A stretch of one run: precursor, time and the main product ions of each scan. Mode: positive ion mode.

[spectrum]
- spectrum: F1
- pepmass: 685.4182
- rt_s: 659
|mz|Relative|
|---:|---:|
|685.4169|100|
|371.2310|16|
|438.2719|16|
|670.4438|14|
|496.3127|10|
|679.4391|9|
|117.0868|9|
|447.2843|8|
|429.2735|8|
|627.0552|7|

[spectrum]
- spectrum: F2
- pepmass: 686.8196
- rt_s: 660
|mz|Relative|
|---:|---:|
|686.8187|100|
|186.1272|13|
|447.3029|12|
|381.2540|9|
|679.4894|9|
|652.3690|9|
|438.2921|9|
|226.9592|8|
|438.7994|8|
|331.2196|8|

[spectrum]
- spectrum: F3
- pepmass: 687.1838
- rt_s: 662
|mz|Relative|
|---:|---:|
|687.1824|100|
|685.4916|27|
|612.4521|10|
|612.9576|10|
|496.3587|9|
|400.3020|9|
|438.3122|9|
|186.1365|8|
|380.2699|8|
|670.4934|8|

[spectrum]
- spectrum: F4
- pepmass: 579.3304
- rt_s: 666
|mz|Relative|
|---:|---:|
|579.3275|100|
|163.1125|17|
|537.3219|16|
|206.9380|15|
|315.1635|15|
|164.0686|15|
|90.9787|14|
|206.9780|14|
|577.2561|14|
|227.0742|13|

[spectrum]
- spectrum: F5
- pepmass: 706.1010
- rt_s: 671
|mz|Relative|
|---:|---:|
|706.0984|100|
|703.6588|34|
|351.1950|23|
|409.2425|20|
|704.1602|19|
|162.9854|18|
|703.9115|16|
|583.3550|15|
|467.7774|14|
|215.1366|13|

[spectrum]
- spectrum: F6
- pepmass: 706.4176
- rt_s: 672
|mz|Relative|
|---:|---:|
|706.4232|100|
|496.7778|13|
|703.9025|13|
|703.6647|13|
|612.3666|12|
|703.4120|11|
|313.1749|10|
|158.9512|10|
|670.4017|10|
|291.1855|10|

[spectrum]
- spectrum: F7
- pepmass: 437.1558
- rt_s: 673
|mz|Relative|
|---:|---:|
|437.1534|100|
|435.1928|23|
|104.9849|20|
|234.0223|19|
|327.3423|18|
|217.9067|17|
|233.0578|17|
|399.1711|17|
|433.0018|17|
|327.1906|17|

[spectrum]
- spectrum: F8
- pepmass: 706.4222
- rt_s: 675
|mz|Relative|
|---:|---:|
|706.4242|100|
|703.6572|14|
|703.4031|9|
|704.1545|9|
|438.2420|9|
|117.0783|6|
|703.9114|6|
|157.0935|6|
|525.2961|6|
|371.2157|6|

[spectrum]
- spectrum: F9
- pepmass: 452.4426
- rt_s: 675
|mz|Relative|
|---:|---:|
|452.4442|100|
|200.1798|20|
|228.2126|15|
|229.2157|14|
|450.0525|14|
|90.9698|12|
|159.1404|11|
|105.0626|10|
|410.1848|10|
|284.8956|10|

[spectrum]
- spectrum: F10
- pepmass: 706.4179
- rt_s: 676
|mz|Relative|
|---:|---:|
|706.4152|100|
|467.2623|12|
|703.3980|10|
|704.1456|9|
|438.2537|8|
|703.6451|7|
|313.1776|6|
|702.6650|4|
|117.0815|4|
|351.1924|4|

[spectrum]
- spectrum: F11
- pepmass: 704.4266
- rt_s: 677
|mz|Relative|
|---:|---:|
|701.3901|100|
|702.6665|84|
|525.7906|77|
|702.9133|72|
|438.2479|72|
|380.2139|66|
|525.3063|59|
|389.2142|58|
|554.8113|56|
|175.1189|54|

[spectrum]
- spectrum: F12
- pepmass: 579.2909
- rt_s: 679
|mz|Relative|
|---:|---:|
|579.2900|100|
|327.1948|24|
|373.1906|15|
|111.0694|14|
|345.2047|13|
|295.8992|11|
|343.1923|11|
|273.0350|10|
|315.1142|10|
|402.2450|10|

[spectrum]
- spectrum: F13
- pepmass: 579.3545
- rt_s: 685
|mz|Relative|
|---:|---:|
|579.3525|100|
|327.2298|14|
|343.2330|14|
|168.1283|12|
|373.2324|12|
|359.2209|10|
|193.0214|10|
|214.0849|10|
|140.0574|9|
|152.0506|9|

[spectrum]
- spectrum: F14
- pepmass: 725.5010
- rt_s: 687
|mz|Relative|
|---:|---:|
|725.4955|100|
|681.9577|24|
|448.2932|21|
|467.3060|21|
|317.1686|20|
|563.3897|20|
|699.4702|20|
|175.1327|19|
|438.2862|19|
|496.8355|19|

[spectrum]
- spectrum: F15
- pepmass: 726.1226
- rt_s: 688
|mz|Relative|
|---:|---:|
|726.1268|100|
|724.4456|34|
|724.2067|33|
|302.1899|17|
|447.2733|17|
|612.3727|17|
|525.3218|16|
|723.9471|16|
|115.0697|14|
|467.2983|14|

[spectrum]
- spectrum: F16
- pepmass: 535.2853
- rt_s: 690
|mz|Relative|
|---:|---:|
|535.2802|100|
|162.9878|19|
|158.9588|15|
|385.2199|15|
|255.0296|14|
|275.0623|14|
|399.0162|14|
|178.9571|13|
|406.4802|13|
|219.0487|13|

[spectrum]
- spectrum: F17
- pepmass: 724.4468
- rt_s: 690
|mz|Relative|
|---:|---:|
|724.4424|100|
|342.1935|95|
|380.7171|80|
|525.3151|73|
|175.1048|70|
|409.2296|68|
|681.4008|67|
|679.3998|60|
|438.2527|55|
|496.2948|55|

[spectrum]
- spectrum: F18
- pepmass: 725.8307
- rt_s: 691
|mz|Relative|
|---:|---:|
|725.8309|100|
|525.3599|11|
|342.2234|10|
|117.0916|10|
|438.3029|9|
|724.2432|9|
|496.3313|9|
|554.3666|9|
|351.2234|8|
|670.4421|7|

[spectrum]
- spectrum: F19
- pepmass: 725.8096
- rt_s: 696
|mz|Relative|
|---:|---:|
|725.8077|100|
|724.2288|12|
|723.9861|8|
|351.2182|7|
|724.1048|7|
|438.2671|7|
|437.2649|6|
|679.4425|6|
|313.1876|6|
|710.4541|6|

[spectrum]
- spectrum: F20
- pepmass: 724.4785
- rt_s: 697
|mz|Relative|
|---:|---:|
|438.7881|100|
|496.3312|97|
|554.3566|94|
|389.2392|87|
|380.2360|81|
|467.3011|79|
|563.3503|79|
|186.1168|66|
|409.2636|65|
|409.7610|61|

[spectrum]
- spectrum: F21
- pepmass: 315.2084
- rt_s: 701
|mz|Relative|
|---:|---:|
|313.2368|100|
|135.0150|83|
|102.1030|80|
|289.1497|80|
|313.2741|75|
|129.1005|69|
|167.1233|67|
|213.1380|67|
|315.2100|65|
|78.9206|64|

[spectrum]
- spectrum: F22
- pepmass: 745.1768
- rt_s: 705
|mz|Relative|
|---:|---:|
|745.1724|100|
|743.5050|21|
|503.3310|19|
|505.3386|19|
|474.3208|19|
|554.3732|18|
|512.6766|18|
|255.1669|16|
|467.3060|15|
|526.3557|15|

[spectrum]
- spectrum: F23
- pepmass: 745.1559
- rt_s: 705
|mz|Relative|
|---:|---:|
|745.1500|100|
|380.2383|22|
|743.4673|19|
|583.3872|18|
|215.1348|16|
|612.9023|16|
|380.7383|14|
|373.2290|13|
|438.2750|13|
|430.9348|12|

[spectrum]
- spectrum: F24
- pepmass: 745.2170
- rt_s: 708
|mz|Relative|
|---:|---:|
|745.2136|100|
|554.3947|11|
|743.5565|10|
|729.2784|8|
|380.2661|8|
|512.6795|8|
|273.2096|8|
|438.2988|7|
|525.8867|7|
|700.5154|7|

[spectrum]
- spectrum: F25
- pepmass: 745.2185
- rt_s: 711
|mz|Relative|
|---:|---:|
|745.2159|100|
|447.3141|13|
|554.4043|10|
|409.2908|9|
|525.3763|8|
|743.5213|8|
|379.2509|8|
|438.2971|7|
|117.0929|7|
|496.3486|7|

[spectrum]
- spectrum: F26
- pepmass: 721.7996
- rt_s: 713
|mz|Relative|
|---:|---:|
|721.8002|100|
|554.9191|32|
|438.3259|27|
|455.6681|23|
|351.2613|23|
|699.5423|22|
|409.3062|22|
|351.7645|21|
|157.1178|20|
|416.3121|20|

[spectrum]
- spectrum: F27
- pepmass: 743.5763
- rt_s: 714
|mz|Relative|
|---:|---:|
|380.7791|100|
|389.2737|99|
|525.8820|71|
|583.4321|69|
|679.5027|66|
|409.2973|65|
|117.0992|62|
|467.8511|62|
|371.7715|60|
|496.3556|57|

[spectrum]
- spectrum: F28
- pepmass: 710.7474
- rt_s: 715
|mz|Relative|
|---:|---:|
|710.7428|100|
|352.2381|29|
|373.2449|27|
|583.4070|27|
|177.1267|25|
|117.0919|23|
|331.2190|23|
|351.2285|22|
|487.3356|21|
|706.9840|20|

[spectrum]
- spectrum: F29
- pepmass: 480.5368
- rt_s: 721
|mz|Relative|
|---:|---:|
|480.5344|100|
|228.2473|20|
|343.2371|16|
|478.4038|15|
|102.0978|15|
|156.0166|14|
|116.9958|12|
|299.2383|12|
|387.1969|12|
|435.2792|12|

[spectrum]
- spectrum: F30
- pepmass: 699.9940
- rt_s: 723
|mz|Relative|
|---:|---:|
|699.9897|100|
|409.2776|42|
|496.3469|40|
|696.5095|35|
|554.8969|30|
|670.9700|29|
|447.3083|25|
|583.9114|25|
|409.7905|24|
|473.9822|23|

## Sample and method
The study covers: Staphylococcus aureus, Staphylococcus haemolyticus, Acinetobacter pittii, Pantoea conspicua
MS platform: maXis
Preparation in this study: 50% MeOH extraction of bacterial isolates; C18 reversed-phase UHPLC, Bruker maXis Impact QTOF, positive mode LC-MS/MS, 5 uL injection.
Method: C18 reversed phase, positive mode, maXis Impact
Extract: 50% methanol
Material: bacterial isolate extract
Title: Metabolome vs Metagenome Project
Keywords: Bacteria, ISS
